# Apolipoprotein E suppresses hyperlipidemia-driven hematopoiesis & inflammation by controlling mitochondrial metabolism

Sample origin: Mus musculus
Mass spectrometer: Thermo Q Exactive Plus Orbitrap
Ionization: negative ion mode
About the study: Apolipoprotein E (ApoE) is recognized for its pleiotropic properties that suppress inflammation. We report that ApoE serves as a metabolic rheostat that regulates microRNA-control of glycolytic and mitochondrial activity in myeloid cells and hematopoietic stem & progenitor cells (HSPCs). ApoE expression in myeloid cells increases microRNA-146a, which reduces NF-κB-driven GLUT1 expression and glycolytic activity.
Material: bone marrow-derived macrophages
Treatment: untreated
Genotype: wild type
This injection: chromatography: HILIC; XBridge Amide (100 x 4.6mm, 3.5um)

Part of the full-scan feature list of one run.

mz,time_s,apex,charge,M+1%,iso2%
135.8950,389,2.5e5,-,-,-
165.0196,389,2.4e5,-,-,-
170.9972,389,2.1e5,-,-,-
132.9546,389,1.7e5,-,-,-
235.9739,389,1.5e5,-,-,-
171.8320,389,1.5e5,-,-,-
239.0600,389,1.4e5,-,-,-
235.0615,389,1.2e5,-,-,-
60.0188,389,1.1e5,-,-,-
200.1296,389,1.0e5,-,-,-
120.0167,389,8.3e4,-,-,-
343.1769,389,6.8e4,-,-,-
96.9766,389,6.6e4,-,-,-
124.9717,389,6.4e4,-,-,-
181.0354,389,6.4e4,-,-,-
121.0141,389,6.3e4,-,-,-
155.0087,389,4.9e4,-,-,-
153.8689,390,2.9e5,-,-,-
169.8346,390,2.6e5,-,-,-
170.8335,390,2.6e5,-,-,-
271.1554,390,2.5e5,-,-,-
194.9062,390,2.1e5,-,-,-
251.0688,390,1.6e5,-,-,-
137.0247,390,1.5e5,-,-,-
323.1176,390,1.3e5,-,-,-
172.8304,390,1.3e5,-,-,-
313.1663,390,1.1e5,-,-,-
345.1563,390,9.9e4,-,-,-
236.9532,390,9.1e4,-,-,-
174.8292,390,6.3e4,-,-,-
191.1081,390,6.1e4,-,-,-
223.0381,390,5.4e4,-,-,-
184.0982,392,4.0e5,-,-,-
172.0982,392,2.0e5,-,-,-
299.1507,392,1.7e5,-,-,-
97.0659,392,1.6e5,-,-,-
92.9750,392,1.4e5,-,-,-
313.1300,392,8.9e4,-,-,-
118.0301,392,6.9e4,-,-,-
209.0226,392,6.5e4,-,-,-
112.0518,394,9.3e5,-,-,-
101.0244,394,2.7e5,-,-,-
168.8365,394,1.5e5,-,-,-
143.0214,394,1.4e5,-,-,-
311.1508,394,9.3e4,-,-,-
300.0400,394,6.7e4,-,-,-
138.0199,394,5.5e4,-,-,-
373.1877,394,5.4e4,-,-,-
167.0716,395,2.5e5,-,-,-
315.1456,395,1.5e5,-,-,-
201.1500,395,6.6e4,-,-,-
136.0488,395,4.8e4,-,-,-
253.0756,397,6.6e5,-,-,-
271.1191,397,5.6e5,1,15,-
234.9762,397,2.8e5,-,-,-
170.0826,397,1.9e5,-,-,-
255.0879,397,1.1e5,-,-,-
279.1276,397,1.0e5,-,-,-
203.0235,397,1.0e5,-,-,-
111.0453,397,9.6e4,-,-,-
241.1197,397,8.9e4,-,-,-
258.1794,397,8.9e4,-,-,-
139.9874,397,8.5e4,-,-,-
299.1143,397,8.0e4,-,-,-
120.9772,397,8.0e4,-,-,-
163.0616,397,7.7e4,-,-,-
94.9721,397,6.0e4,-,-,-
162.0278,397,5.8e4,-,-,-
268.0944,397,5.2e4,-,-,-
178.0183,399,5.0e5,-,-,-
163.0243,399,2.2e5,-,-,-
161.9359,399,2.1e5,-,-,-
258.1431,399,1.6e5,-,-,-
199.0090,399,1.5e5,-,-,-
193.0336,399,1.1e5,-,-,-
373.0811,399,9.7e4,-,-,-
198.0887,399,9.5e4,-,-,-
325.0968,399,8.8e4,-,-,-
190.8596,399,8.7e4,-,-,-
317.1423,399,7.1e4,-,-,-
258.9757,399,6.8e4,-,-,-
223.0456,399,5.2e4,-,-,-
303.0841,399,5.1e4,-,-,-
66.0179,399,4.9e4,-,-,-
178.0513,401,6.5e5,1,11,-
165.0386,401,5.4e5,-,-,-
309.1019,401,3.8e5,-,-,-
137.9915,401,3.3e5,-,-,-
373.1514,401,2.2e5,-,-,-
189.8618,401,1.9e5,-,-,-
88.0125,401,1.4e5,-,-,-
242.9615,401,8.4e4,-,-,-
175.0209,401,8.0e4,-,-,-
304.1044,401,7.2e4,-,-,-
169.1236,401,6.8e4,-,-,-
162.9341,401,5.3e4,-,-,-
164.0719,401,4.4e4,-,-,-
285.1348,402,9.4e5,1,15,-
159.9395,402,4.6e5,-,-,-
233.0456,402,3.7e5,-,-,-
